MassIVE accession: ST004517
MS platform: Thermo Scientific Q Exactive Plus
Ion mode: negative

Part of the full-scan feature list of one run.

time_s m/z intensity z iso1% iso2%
1009 169.0256 4.6e5 - - -
1009 587.2879 1.2e5 1 36 7
1011 116.9211 1.3e5 - - -
1011 575.4685 8.9e4 - - -
1013 106.0411 7.5e5 - - -
1013 84.9908 2.3e5 - - -
1015 144.9235 7.3e5 - - -
1015 116.9209 1.5e5 - - -
1019 116.9209 1.6e5 - - -
1020 84.9907 3.6e5 - - -
1022 106.0411 7.9e5 - - -
1023 196.0365 2.6e5 - - -
1026 405.0043 1.0e5 - - -
1026 106.0410 8.3e5 1 7 -
1026 84.9907 4.5e5 - - -
1026 116.9209 1.6e5 - - -
1027 298.0059 2.6e5 - - -
1027 151.9966 1.2e5 - - -
1031 557.4578 1.5e5 1 33 6
1031 106.0410 5.9e5 - - -
1031 101.9338 1.1e5 - - -
1032 116.9210 1.9e5 - - -
1034 84.9907 4.4e5 - - -
1035 84.9907 4.2e5 - - -
1035 116.9211 2.1e5 - - -
1035 99.9258 1.6e5 - - -
1036 144.9235 9.6e5 - - -
1036 145.9237 1.1e5 - - -
1037 131.0364 9.2e4 - - -
1038 621.4371 4.4e5 1 41 10
1038 116.9208 2.4e5 - - -
1038 660.4482 1.9e5 1 39 9
1039 101.9338 1.4e5 - - -
1039 90.0097 1.1e5 - - -
1043 84.9907 5.1e5 - - -
1043 169.0255 3.4e5 - - -
1044 106.0411 9.3e5 1 5 -
1044 90.0098 1.3e5 - - -
1045 151.9966 1.8e5 - - -
1047 152.9782 2.0e5 - - -
1048 84.0091 9.4e5 - - -
1048 84.9907 7.1e5 - - -
1048 101.9808 1.2e5 - - -
1049 84.0090 6.8e5 - - -
1051 84.9907 7.2e5 - - -
1051 191.0075 8.0e5 - - -
1051 80.0118 1.5e5 1 3 -
1052 106.0411 5.5e5 - - -
1052 90.0098 1.0e5 - - -
1053 84.9907 7.5e5 1 1 -
1054 151.9965 2.4e5 - - -
1054 116.9208 2.2e5 - - -
1054 131.0361 1.8e5 - - -
1054 90.0097 1.6e5 - - -
1054 145.0516 1.5e5 - - -
1055 101.9337 1.6e5 - - -
1055 145.9836 1.1e5 - - -
1056 196.0365 2.8e5 1 8 -
1057 719.5472 9.5e4 1 46 13
1058 116.9209 2.2e5 - - -
1059 101.9337 1.6e5 - - -
1060 145.0518 1.2e5 - - -
1060 131.0361 9.4e4 - - -
1061 84.9907 6.2e5 - - -
1062 84.9907 6.9e5 - - -
1062 151.9965 2.5e5 - - -
1065 116.9208 2.6e5 - - -
1065 101.9337 1.7e5 - - -
1066 90.0097 1.1e5 - - -
1066 557.4575 2.5e5 1 45 -
1067 196.0364 2.4e5 - - -
1068 90.0098 1.8e5 - - -
1068 145.0518 1.8e5 - - -
1068 116.0254 1.1e5 - - -
1068 130.0411 9.8e4 - - -
1068 83.0251 9.0e4 - - -
1069 106.0411 8.2e5 - - -
1069 84.9907 7.0e5 - - -
1069 101.9337 1.6e5 - - -
1070 614.5000 1.0e5 1 37 -
1071 653.5110 1.9e5 1 41 10
1071 84.9907 6.3e5 - - -
1073 106.0410 5.9e5 - - -
1075 760.5801 3.8e5 1 46 13
1075 799.5922 2.8e5 1 49 13
1076 131.0362 1.1e5 - - -
1076 90.0097 1.1e5 - - -
1077 145.0517 9.7e4 - - -
1079 614.4999 8.8e4 1 45 9
1079 169.0255 2.5e5 - - -
1079 196.0364 1.9e5 1 8 -
1079 89.0244 1.1e5 - - -
1080 653.5110 1.7e5 - - -
1080 142.9676 1.5e5 - - -
1081 326.9824 4.1e5 - - -
1081 298.0058 3.6e5 1 10 -
1081 173.9785 3.4e5 - - -
1081 258.9949 2.5e5 - - -
1081 365.9931 2.4e5 - - -
1081 405.0041 1.8e5 1 12 -
1081 501.9681 9.0e4 - - -
1081 394.9697 2.7e5 - - -
1081 462.9572 1.6e5 - - -
1081 241.9660 1.4e5 - - -
1081 530.9447 9.8e4 - - -
1082 102.9320 7.1e5 - - -
1082 93.0094 7.1e5 - - -
1082 142.9290 6.6e5 - - -
1082 168.9867 6.6e5 - - -
1082 113.9262 5.8e5 - - -
1082 139.9446 5.5e5 - - -
1082 135.9710 4.8e5 - - -
1082 98.9491 4.8e5 - - -
1082 132.9002 3.8e5 - - -
1082 117.9191 3.6e5 - - -
1082 125.9289 3.6e5 - - -
1082 109.9340 3.4e5 - - -
1082 132.9232 3.2e5 - - -
1082 248.9733 3.1e5 - - -
1082 304.9617 2.7e5 - - -
1082 184.9345 2.4e5 - - -
1082 372.9490 2.4e5 - - -
1082 137.8919 2.3e5 - - -
1082 121.0043 2.1e5 - - -
1082 251.9219 2.0e5 - - -
1082 181.9400 1.4e5 - - -
1082 440.9364 1.3e5 - - -
1082 343.9724 1.2e5 - - -
1082 212.9373 1.2e5 - - -
1082 411.9601 1.0e5 - - -
1082 275.9851 9.6e4 - - -
1083 119.9470 8.2e5 - - -
1083 94.9808 7.7e5 - - -
1083 135.8948 7.3e5 - - -
1083 311.1689 6.8e5 1 20 -
1083 152.9782 5.2e5 - - -
1083 212.9110 4.8e5 - - -
1083 479.2840 4.0e5 1 29 -
1083 309.1743 3.0e5 - - -
1083 121.9441 3.0e5 - - -
1083 493.3356 2.6e5 1 26 -
1083 280.8984 2.4e5 - - -
1083 337.2058 2.1e5 - - -
1083 110.9758 1.9e5 - - -
1083 321.2107 1.7e5 - - -
1083 124.9969 1.5e5 - - -
1083 495.3143 1.2e5 - - -
1083 582.5105 1.1e5 - - -
1083 256.9976 1.0e5 - - -
1083 140.9863 9.6e4 - - -
1083 479.3204 9.3e4 - - -
1083 381.2317 8.9e4 - - -
1083 493.2940 9.2e5 1 31 -
1083 355.9591 8.4e5 1 10 -
1083 151.9965 7.8e5 - - -
1083 287.9716 7.7e5 - - -
1083 170.9444 7.6e5 - - -
1083 481.2996 7.5e5 1 25 -
1083 187.9421 7.2e5 - - -
1083 281.1325 6.1e5 - - -
1083 300.1402 5.4e5 - - -
1083 423.9465 5.0e5 - - -
1083 219.9841 4.7e5 - - -
1083 345.9303 4.2e5 - - -
1083 644.4208 3.7e5 1 29 -
1083 108.0067 3.7e5 - - -
1083 141.9677 3.3e5 - - -
1083 760.5795 3.2e5 1 32 -
1083 333.9381 3.2e5 - - -
1083 277.9428 3.1e5 - - -
1083 491.9340 3.1e5 - - -
1083 794.5333 2.7e5 1 38 -
1083 297.1532 2.6e5 - - -
1083 220.9657 2.5e5 - - -
1083 265.9509 2.4e5 - - -
1083 163.8975 2.2e5 - - -
1083 559.9214 2.2e5 - - -
1083 533.2920 2.2e5 - - -
1083 616.3893 2.0e5 - - -
1083 401.9255 1.9e5 - - -
1083 308.1378 1.9e5 - - -
1083 119.9076 1.9e5 - - -
1083 760.5409 1.9e5 - - -
1083 497.2948 1.5e5 - - -
1083 433.3453 1.5e5 - - -
1083 289.8905 1.5e5 - - -
1083 762.5571 1.4e5 1 61 -
1083 495.2791 1.3e5 - - -
1083 642.4046 1.3e5 - - -
1083 469.9131 1.2e5 - - -
1083 924.6992 1.2e5 - - -
1083 742.5083 1.1e5 - - -
1083 393.1718 1.1e5 - - -
1083 388.2526 1.1e5 - - -
1083 333.1355 1.1e5 - - -
1083 462.2690 1.0e5 - - -
1083 233.9360 9.4e4 - - -
1083 598.3782 9.1e4 - - -
1083 714.5077 9.0e4 - - -
1083 764.5729 8.9e4 - - -
1083 744.5244 8.9e4 - - -
1083 624.3939 8.8e4 - - -
1083 270.9429 8.7e4 - - -
1084 656.8853 9.0e5 - - -
1084 599.3206 7.0e5 1 30 -
1084 396.8912 7.0e5 - - -
1084 367.9064 5.4e5 - - -
1084 509.2891 4.9e5 - - -
1084 464.8787 3.4e5 - - -
1084 173.9263 3.4e5 - - -
1084 123.9021 3.3e5 - - -
1084 796.5583 3.1e5 1 53 -
1084 398.8865 3.1e5 - - -
1084 232.9314 2.9e5 - - -
1084 677.5240 2.7e5 - - -
1084 532.8662 2.6e5 - - -
1084 332.9221 2.6e5 - - -
1084 483.2732 2.0e5 - - -
1084 137.0357 1.6e5 - - -
1084 339.9116 1.5e5 - - -
1084 229.9374 1.5e5 - - -
1084 782.5430 1.4e5 - - -
1084 299.2594 1.4e5 - - -
1084 738.5076 1.3e5 1 58 -
1084 810.5755 1.2e5 - - -
1084 128.9597 1.2e5 - - -
1084 325.9066 1.2e5 - - -
1084 923.5586 1.0e5 - - -
1084 245.0433 9.9e4 - - -
1085 146.9235 7.1e5 - - -
1085 328.9040 7.0e5 - - -
1085 136.8632 7.0e5 - - -
1085 260.9165 5.1e5 - - -
1085 155.8743 4.8e5 - - -
1085 194.9245 4.6e5 - - -
1085 189.9318 3.1e5 - - -
1085 326.9035 2.9e5 - - -
1085 362.8757 2.8e5 - - -
1085 258.9161 2.6e5 - - -
1085 158.9787 1.4e5 - - -
1085 257.9192 1.2e5 - - -
1085 89.9257 9.7e4 - - -
1086 174.9563 4.4e5 - - -
1086 180.8998 2.8e5 - - -
1086 148.9189 2.8e5 - - -
1086 90.9336 2.3e5 - - -
1086 145.9419 1.5e5 - - -
1086 136.9098 1.4e5 - - -
1086 148.9392 1.2e5 - - -
1086 386.8625 1.0e5 - - -
1086 182.8968 8.7e4 - - -
1087 126.8811 3.9e5 - - -
1087 170.8710 3.7e5 - - -
1087 172.8680 2.4e5 - - -
1087 390.8704 2.3e5 1 27 -
1087 128.8782 2.3e5 - - -
1087 170.8335 1.1e5 - - -
1087 215.8687 8.7e5 - - -
1087 209.8341 6.4e5 - - -
1087 125.8733 5.6e5 - - -
1087 217.8657 5.3e5 - - -
1087 127.8704 3.6e5 - - -
1087 92.9282 3.2e5 - - -
1087 158.8469 3.0e5 - - -
1087 221.9031 1.6e5 - - -
1087 182.9003 1.3e5 - - -
1087 248.8450 1.0e5 - - -
1088 254.8798 1.9e5 - - -
1088 165.8918 1.5e5 - - -
1088 167.8891 1.1e5 - - -
1089 187.8612 4.1e5 - - -
1089 189.8583 2.4e5 - - -
1089 256.8768 1.1e5 - - -
1090 146.9661 8.6e5 - - -
1090 129.9758 2.6e5 - - -
1090 101.9809 3.3e5 - - -
1090 197.9634 1.7e5 - - -
1091 168.9868 1.7e5 - - -
1093 102.9488 1.5e5 - - -
1093 197.8900 1.3e5 - - -
1093 264.9085 1.0e5 - - -
1094 146.9387 8.1e5 1 3 -
1094 225.8976 2.4e5 - - -
1094 114.9341 1.5e5 - - -
1094 185.9498 1.3e5 - - -
1094 188.9333 8.7e4 - - -
1094 117.9287 3.6e5 1 8 -
1094 206.9729 3.5e5 - - -
1094 212.9373 9.6e4 - - -
1094 217.9888 9.5e4 - - -
1094 336.8588 9.4e4 - - -
1097 178.9780 3.8e5 - - -
1103 146.9660 9.1e5 - - -
1106 89.0245 6.8e5 - - -
1108 117.0193 1.6e5 - - -
1113 96.9601 2.3e5 - - -
1115 89.0245 7.1e5 - - -
1119 89.0244 7.6e5 - - -
1133 96.9601 1.9e5 - - -
1134 146.9660 7.2e5 - - -
1140 101.0244 2.6e5 - - -
1147 89.0244 7.9e5 - - -
1152 87.0088 1.2e5 - - -
1154 89.0244 7.9e5 - - -
1157 89.0244 7.6e5 - - -
1159 146.9660 4.8e5 - - -
1159 88.9881 1.7e5 - - -
1160 117.0193 1.5e5 - - -
1160 89.0245 8.3e5 - - -
1164 88.9880 1.9e5 - - -
1165 96.9696 2.4e5 - - -
1166 89.0244 8.2e5 - - -
1166 117.0193 1.5e5 - - -
1168 116.9285 3.7e5 - - -
1169 91.0037 1.5e5 - - -
1171 117.0193 1.4e5 - - -
1172 87.0088 1.3e5 - - -
1174 89.0244 8.1e5 - - -
1177 96.9696 2.3e5 - - -
1179 89.0244 7.4e5 - - -
1182 116.9285 3.3e5 - - -
1185 116.9285 3.3e5 - - -
1185 117.0193 1.5e5 - - -
1188 117.0193 1.5e5 - - -
1188 89.0244 8.2e5 - - -
1189 96.9696 2.3e5 - - -
1192 89.0244 7.5e5 - - -
1196 88.9881 4.4e5 - - -
